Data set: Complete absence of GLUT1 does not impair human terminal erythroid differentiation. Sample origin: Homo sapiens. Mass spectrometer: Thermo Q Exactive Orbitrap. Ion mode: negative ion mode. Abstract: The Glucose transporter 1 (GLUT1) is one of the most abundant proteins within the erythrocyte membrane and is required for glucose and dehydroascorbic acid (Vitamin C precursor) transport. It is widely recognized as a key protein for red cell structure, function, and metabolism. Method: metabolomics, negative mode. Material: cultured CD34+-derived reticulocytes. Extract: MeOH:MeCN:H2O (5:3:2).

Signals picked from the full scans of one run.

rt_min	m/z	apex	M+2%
0.59	105.0178	1.7e5	-
0.59	102.0545	1.4e5	-
0.59	527.9700	9.2e4	-
0.59	308.0986	8.2e4	-
0.60	154.9270	2.2e6	-
0.60	212.8861	9.2e5	-
0.60	162.8412	8.3e5	-
0.60	156.9240	7.3e5	-
0.60	164.8385	7.3e5	-
0.60	290.0879	5.2e5	-
0.60	136.9162	3.4e5	-
0.60	166.8339	2.8e5	-
0.60	168.8309	1.3e5	-
0.60	326.0648	9.0e4	-
0.60	138.9133	8.9e4	-
0.60	92.9264	3.2e7	-
0.60	94.9234	2.2e7	-
0.60	268.8007	6.5e6	-
0.60	270.7978	3.9e6	-
0.60	266.8037	3.9e6	-
0.60	150.8853	3.3e6	-
0.60	152.8824	3.3e6	-
0.60	284.7747	2.2e6	-
0.60	210.8415	2.1e6	-
0.60	208.8444	1.8e6	-
0.60	286.7718	1.5e6	-
0.60	108.9004	1.5e6	-
0.60	282.7775	1.3e6	-
0.60	272.7949	1.3e6	-
0.60	145.0605	1.1e6	-
0.60	110.8974	1.0e6	-
0.60	154.8795	1.0e6	-
0.60	212.8386	1.0e6	-
0.60	326.7593	9.7e5	-
0.60	328.7564	7.2e5	-
0.60	460.6476	6.0e5	-
0.60	324.7622	5.2e5	-
0.60	128.0338	5.0e5	-
0.60	288.7690	4.8e5	-
0.60	226.8157	4.5e5	-
